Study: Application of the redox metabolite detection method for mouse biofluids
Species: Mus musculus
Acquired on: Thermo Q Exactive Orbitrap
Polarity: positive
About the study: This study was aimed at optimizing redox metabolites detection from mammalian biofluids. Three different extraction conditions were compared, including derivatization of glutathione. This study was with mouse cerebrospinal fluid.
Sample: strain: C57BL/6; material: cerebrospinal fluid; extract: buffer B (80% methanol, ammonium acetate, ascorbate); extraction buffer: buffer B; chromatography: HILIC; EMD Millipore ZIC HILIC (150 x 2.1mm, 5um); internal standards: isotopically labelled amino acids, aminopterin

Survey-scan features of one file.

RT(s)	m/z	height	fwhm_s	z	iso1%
386	557.246	1.8e4	26	-	-
386	111.092	1.7e4	12	-	-
386	146.081	1.5e4	15	-	-
387	129.139	3.2e4	23	-	-
387	488.300	3.1e4	131	-	-
387	217.107	2.9e4	167	-	-
387	142.086	2.4e4	74	-	-
387	173.118	2.3e4	42	-	-
387	221.045	2.2e4	11	-	-
387	284.294	2.1e4	11	-	-
387	171.040	2.0e4	14	-	-
387	388.342	1.8e4	15	-	-
387	337.143	1.7e4	15	-	-
387	360.977	1.7e4	27	-	-
389	199.063	5.8e4	20	-	-
389	222.097	4.6e4	26	-	-
389	166.134	1.9e4	41	-	-
389	230.175	1.5e4	11	-	-
390	217.082	3.3e4	39	-	-
390	200.201	2.5e4	20	-	-
390	601.522	2.1e4	15	-	-
390	413.266	1.7e4	11	-	-
392	193.159	2.5e4	207	-	-
392	229.199	2.2e4	24	-	-
392	158.190	2.0e4	20	-	-
392	133.101	1.8e4	17	-	-
392	165.091	1.5e4	12	-	-
393	752.513	2.6e4	75	-	-
393	163.112	2.4e4	11	-	-
393	234.148	1.8e4	24	-	-
395	145.122	2.1e4	17	-	-
395	125.107	1.9e4	18	-	-
395	82.014	1.6e4	15	-	-
395	168.149	1.6e4	12	-	-
395	87.044	1.5e4	9	-	-
396	177.112	2.0e4	21	-	-
398	168.946	3.8e4	39	-	-
398	208.081	3.2e4	26	-	-
398	123.080	2.9e4	270	-	-
398	188.129	2.8e4	155	-	-
398	405.299	2.4e4	200	-	-
398	452.393	2.2e4	12	-	-
398	205.118	2.2e4	8	-	-
398	190.071	2.1e4	23	-	-
398	195.138	1.8e4	14	-	-
399	224.112	5.5e4	24	-	-
399	533.387	2.8e4	32	-	-
399	319.284	2.3e4	15	-	-
399	878.812	2.2e4	26	-	-
399	326.378	2.0e4	8	-	-
399	600.467	1.9e4	18	-	-
399	416.214	1.9e4	14	-	-
399	156.102	1.9e4	38	-	-
399	820.736	1.5e4	17	-	-
401	245.160	3.4e4	18	-	-
401	140.959	2.9e4	38	-	-
401	197.153	2.7e4	136	-	-
401	332.999	2.5e4	104	-	-
401	230.064	2.1e4	15	-	-
401	341.397	1.8e4	17	-	-
401	136.076	1.8e4	14	-	-
402	274.910	2.8e4	30	-	-
402	74.098	2.5e4	26	-	-
402	207.017	2.0e4	27	-	-
402	74.098	2.0e4	32	-	-
402	277.237	2.0e4	42	-	-
402	168.065	1.9e4	17	-	-
402	275.163	1.7e4	9	-	-
402	129.091	1.7e4	18	-	-
404	205.137	2.2e4	77	-	-
404	329.159	2.0e4	36	-	-
405	267.058	4.9e4	20	-	-
405	244.932	3.9e4	44	-	-
405	152.057	2.7e4	12	-	-
405	535.264	2.6e4	54	-	-
405	476.321	2.4e4	66	-	-
405	665.464	2.3e4	24	-	-
405	550.217	2.2e4	14	-	-
405	214.984	2.1e4	26	-	-
405	490.400	2.0e4	33	-	-
405	372.319	2.0e4	11	-	-
405	182.009	1.9e4	32	-	-
405	220.198	1.7e4	23	-	-
405	242.284	1.5e4	11	-	-
407	234.917	6.5e4	33	-	-
407	367.143	4.8e4	20	-	-
407	170.165	3.2e4	134	-	-
407	118.068	3.0e4	268	-	-
407	246.095	2.8e4	20	-	-
407	217.068	2.6e4	17	-	-
407	212.164	2.2e4	29	-	-
407	354.284	2.2e4	42	-	-
407	658.509	2.2e4	15	-	-
407	196.126	1.9e4	35	-	-
407	288.253	1.7e4	14	-	-
407	220.081	1.7e4	26	-	-
407	439.382	1.5e4	18	-	-
408	193.002	3.5e4	83	-	-
408	205.082	3.0e4	17	-	-
408	214.191	2.4e4	41	-	-
408	180.102	1.9e4	20	-	-
408	256.175	1.7e4	30	-	-
408	187.133	1.6e4	23	-	-
410	202.921	3.6e4	41	-	-
410	338.341	2.0e4	32	-	-
410	266.914	2.0e4	35	-	-
410	358.201	1.9e4	9	-	-
411	304.899	3.1e4	48	-	-
411	177.112	1.8e4	15	-	-
411	930.846	1.4e4	14	-	-
413	332.005	2.2e4	51	-	-
413	400.887	2.2e4	42	-	-
413	549.412	2.1e4	39	-	-
413	684.611	2.0e4	17	-	-
413	270.279	1.8e4	15	-	-
413	489.361	1.6e4	21	-	-
413	117.139	1.6e4	26	-	-
414	195.038	7.4e4	24	-	-
414	164.067	7.0e4	86	-	-
414	202.119	3.5e4	29	-	-
414	131.085	2.6e4	243	-	-
414	157.086	2.1e4	15	-	-
414	477.397	2.0e4	24	-	-
414	196.105	2.0e4	21	-	-
414	159.065	2.0e4	56	-	-
414	189.123	1.6e4	15	-	-
416	186.076	3.8e4	36	-	-
416	158.045	3.5e4	26	-	-
416	175.112	2.5e4	24	-	-
416	186.944	2.3e4	8	-	-
417	214.082	3.3e4	23	-	-
417	136.950	1.9e4	33	-	-
417	200.128	1.7e4	6	-	-
419	257.074	7.0e4	20	-	-
419	74.097	4.3e4	51	-	-
419	322.909	3.7e4	45	-	-
419	307.113	3.2e4	29	-	-
419	539.163	2.0e4	24	-	-
419	223.096	2.0e4	21	-	-
419	213.185	1.8e4	32	-	-
419	232.081	1.8e4	20	-	-
419	262.165	1.7e4	17	-	-
419	165.091	1.5e4	14	-	-
420	218.113	4.4e4	21	-	-
420	175.071	4.2e4	18	-	-
420	621.439	2.6e4	77	-	-
420	111.092	2.4e4	15	-	-
420	452.394	2.4e4	11	-	-
420	148.097	2.4e4	35	-	-
420	121.101	2.2e4	39	-	-
420	183.138	2.1e4	44	-	-
420	177.025	1.8e4	12	-	-
420	251.070	1.8e4	50	-	-
420	140.107	1.7e4	36	-	-
420	173.118	1.5e4	14	-	-
422	240.109	3.4e4	20	-	-
422	129.102	2.8e4	18	-	-
422	116.107	2.2e4	66	-	-
422	329.095	2.0e4	23	-	-
422	449.293	1.6e4	9	-	-
422	354.285	1.5e4	9	-	-
423	145.024	7.5e4	18	-	-
423	243.170	3.4e4	20	-	-
423	344.891	2.6e4	33	-	-
423	236.059	2.5e4	66	-	-
423	168.064	2.1e4	14	-	-
423	382.876	2.0e4	35	-	-
423	87.044	1.7e4	18	-	-
425	72.081	5.9e4	21	-	-
425	185.153	2.6e4	170	-	-
425	221.074	2.3e4	47	-	-
425	164.107	1.9e4	9	-	-
425	116.016	1.7e4	17	-	-
425	211.180	1.7e4	18	-	-
425	151.075	1.6e4	27	-	-
426	123.097	4.1e4	18	-	-
428	146.081	2.8e4	21	-	-
428	262.091	2.0e4	17	-	-
428	284.330	1.7e4	14	-	-
428	305.303	1.6e4	12	-	-
429	261.108	6.2e4	21	-	-
429	113.034	2.7e4	20	-	-
429	91.054	2.3e4	47	-	-
429	333.299	2.1e4	39	-	-
429	168.138	2.1e4	14	-	-
429	279.180	1.9e4	12	-	-
429	684.612	1.9e4	15	-	-
431	296.954	1.7e4	12	-	-
431	100.039	1.5e4	12	-	-
432	206.955	2.5e4	24	-	-
434	226.000	3.2e4	23	-	-
434	256.962	2.1e4	21	-	-
435	189.073	7.4e4	20	-	-
435	407.014	2.8e4	14	-	-
435	372.319	2.3e4	30	-	-
435	188.954	2.2e4	11	-	-
435	222.112	2.2e4	11	-	-
435	550.217	2.1e4	23	-	-
435	137.096	1.8e4	45	-	-
435	181.159	1.6e4	11	-	-
435	207.017	1.6e4	11	-	-
437	182.190	6.8e4	56	-	-
437	253.975	4.1e4	17	-	-
437	300.987	3.3e4	20	-	-
437	376.084	2.8e4	48	-	-
437	165.051	2.7e4	14	-	-
437	157.170	2.7e4	29	-	-
437	382.980	2.7e4	15	-	-
437	268.190	2.5e4	47	-	-
437	130.067	2.3e4	9	-	-
437	355.116	1.9e4	12	-	-
437	180.087	1.9e4	23	-	-
437	354.123	1.9e4	11	-	-
438	328.977	3.0e4	21	-	-
438	232.042	2.7e4	30	-	-
438	79.021	2.6e4	59	-	-
438	210.022	2.0e4	23	-	-
438	509.323	1.9e4	6	-	-
438	832.238	1.8e4	12	-	-
438	203.223	1.8e4	15	-	-
438	306.081	1.4e4	15	-	-
440	349.087	2.3e4	26	-	-
440	144.102	1.9e4	11	-	-
440	215.164	1.8e4	9	-	-
440	195.138	1.7e4	63	-	-
440	234.149	1.6e4	21	-	-
441	257.026	8.2e4	21	-	-
441	98.984	3.9e4	38	-	-
441	166.972	3.5e4	18	-	-
441	142.969	3.1e4	27	-	-
441	144.096	2.4e4	23	-	-
441	176.994	2.4e4	18	-	-
441	191.128	2.0e4	42	-	-
441	230.027	2.0e4	20	-	-
441	173.118	1.8e4	9	-	-
441	361.222	1.5e4	18	-	-
443	364.022	3.8e4	12	-	-
443	448.349	2.7e4	176	-	-
443	332.948	2.2e4	15	-	-
443	334.076	2.0e4	12	-	-
443	137.025	1.6e4	21	-	-
444	269.074	7.7e4	18	-	-
444	493.349	5.5e4	78	1	37
444	121.087	4.7e4	14	-	-
444	122.080	4.5e4	15	-	-
444	122.088	4.4e4	14	-	-
444	143.040	4.0e4	139	-	-
444	364.341	2.9e4	30	-	-
444	533.387	2.7e4	20	-	-
444	157.061	2.6e4	27	-	-
444	557.246	2.5e4	66	-	-
444	312.362	2.4e4	36	-	-
444	200.201	2.4e4	18	-	-
444	452.394	2.3e4	21	-	-
444	191.111	2.2e4	35	-	-
444	99.055	2.1e4	27	-	-
444	300.201	2.0e4	18	-	-
444	141.066	1.9e4	9	-	-
444	221.138	1.8e4	12	-	-
444	369.113	1.7e4	9	-	-
444	284.294	1.5e4	15	-	-
444	165.091	1.4e4	14	-	-
446	175.058	7.2e4	20	-	-
446	115.123	6.9e4	60	-	-
446	354.102	6.1e4	42	-	-
446	521.381	5.2e4	81	1	34
446	147.044	4.1e4	23	-	-
446	422.195	4.1e4	20	-	-
446	219.097	3.8e4	20	-	-
446	270.217	2.2e4	89	-	-
446	183.138	2.1e4	27	-	-
446	112.048	2.0e4	8	-	-
446	203.102	2.0e4	18	-	-
446	180.102	1.8e4	26	-	-
446	203.139	1.7e4	8	-	-
446	238.180	1.6e4	17	-	-
447	123.044	5.7e4	21	-	-
447	173.081	3.6e4	21	-	-
447	90.091	3.3e4	26	-	-
447	226.045	2.7e4	18	-	-
447	122.090	2.1e4	6	-	-
447	121.101	2.0e4	36	-	-
447	194.154	1.8e4	18	-	-
447	196.105	1.6e4	24	-	-
447	476.198	1.4e4	18	-	-
449	119.049	3.8e4	20	-	-
449	317.149	2.4e4	56	-	-
449	396.051	2.3e4	17	-	-
449	120.089	2.3e4	63	-	-
449	322.909	2.0e4	23	-	-
449	223.169	1.5e4	26	-	-
449	231.159	1.5e4	9	-	-
450	139.018	7.9e4	15	-	-
450	98.984	3.3e4	6	-	-
450	549.412	2.3e4	26	-	-
450	175.112	2.2e4	41	-	-
450	129.091	2.2e4	29	-	-
450	876.798	2.1e4	29	-	-
450	304.899	2.1e4	20	-	-
450	539.163	2.1e4	48	-	-
450	116.107	1.9e4	18	-	-
450	277.040	1.9e4	17	-	-
450	293.174	1.8e4	14	-	-
450	400.887	1.8e4	15	-	-
450	197.117	1.6e4	11	-	-
452	183.084	6.4e4	21	-	-
452	156.074	6.2e4	20	-	-
452	258.054	2.4e4	15	-	-
452	131.118	1.7e4	26	-	-
453	189.123	6.9e4	21	-	-
453	251.988	2.8e4	23	-	-
453	242.150	2.5e4	17	-	-
453	234.917	2.1e4	8	-	-
453	222.112	1.9e4	12	-	-
453	214.032	1.7e4	12	-	-
455	197.975	5.1e4	15	-	-
455	163.112	1.7e4	24	-	-
455	396.915	1.6e4	9	-	-
455	624.234	1.5e4	9	-	-
456	244.932	2.1e4	27	-	-
456	99.055	1.9e4	11	-	-
458	240.969	4.2e4	14	-	-
458	239.128	2.3e4	99	-	-
458	82.014	2.1e4	56	-	-
458	140.959	2.1e4	14	-	-
458	354.284	1.9e4	18	-	-
458	237.017	1.8e4	18	-	-
458	227.200	1.7e4	57	-	-
459	118.123	3.0e4	24	-	-
459	546.463	2.7e4	98	-	-
459	293.972	2.7e4	6	-	-
459	408.368	2.5e4	11	-	-
459	306.300	2.3e4	27	-	-
459	305.303	2.3e4	18	-	-
459	212.164	1.9e4	14	-	-
459	338.341	1.9e4	20	-	-
459	658.508	1.9e4	15	-	-
459	127.087	1.9e4	24	-	-
459	187.133	1.6e4	35	-	-
459	151.075	1.6e4	14	-	-
461	233.063	2.4e4	23	-	-
461	388.393	1.9e4	14	-	-
461	136.112	1.5e4	8	-	-
462	181.122	2.1e4	50	-	-
462	153.066	1.6e4	12	-	-
464	183.162	3.9e4	11	-	-
464	171.076	2.9e4	29	-	-
464	202.071	2.9e4	33	-	-
464	684.611	1.7e4	23	-	-
464	355.116	1.7e4	14	-	-
464	388.341	1.7e4	12	-	-
464	601.522	1.6e4	20	-	-
464	166.086	1.4e4	11	-	-
465	161.092	6.3e4	20	-	-
465	146.081	5.2e4	21	-	-
465	143.081	4.7e4	30	-	-
465	138.091	2.4e4	163	-	-
465	188.129	2.4e4	35	-	-
465	200.201	2.2e4	20	-	-
465	285.199	1.8e4	11	-	-
465	213.185	1.7e4	15	-	-
465	365.082	1.6e4	9	-	-
467	126.895	4.5e4	23	-	-
467	154.086	3.0e4	29	-	-
467	394.032	2.4e4	8	-	-
467	132.102	2.2e4	35	-	-
467	292.035	2.1e4	12	-	-
467	197.117	1.8e4	12	-	-
467	101.107	1.7e4	8	-	-
467	283.225	1.7e4	9	-	-
467	904.828	1.6e4	12	-	-
468	124.897	4.5e4	21	-	-
468	396.051	3.5e4	18	-	-
468	198.010	3.2e4	25	-	-
470	80.948	7.1e4	17	-	-
470	229.154	5.6e4	15	-	-
470	90.038	3.5e4	16	-	-
470	580.321	3.0e4	59	-	-
470	273.976	3.0e4	9	-	-
470	252.159	2.9e4	77	-	-
470	336.052	2.5e4	18	-	-
470	82.945	2.4e4	14	-	-
470	142.086	2.4e4	33	-	-
472	247.056	5.0e4	17	-	-
472	173.092	4.9e4	14	-	-
472	656.581	2.8e4	53	-	-
472	222.085	2.5e4	10	-	-
472	222.097	2.4e4	17	-	-
472	230.175	2.4e4	11	-	-
472	157.086	2.3e4	35	-	-
472	314.146	2.1e4	72	-	-
472	174.112	2.0e4	17	-	-
472	234.148	1.9e4	27	-	-
472	448.050	1.9e4	16	-	-
472	167.154	1.7e4	29	-	-
473	167.045	4.9e4	19	-	-
473	155.045	4.0e4	13	-	-
473	155.010	3.3e4	18	-	-
473	444.056	2.9e4	16	-	-
473	203.143	2.4e4	59	-	-
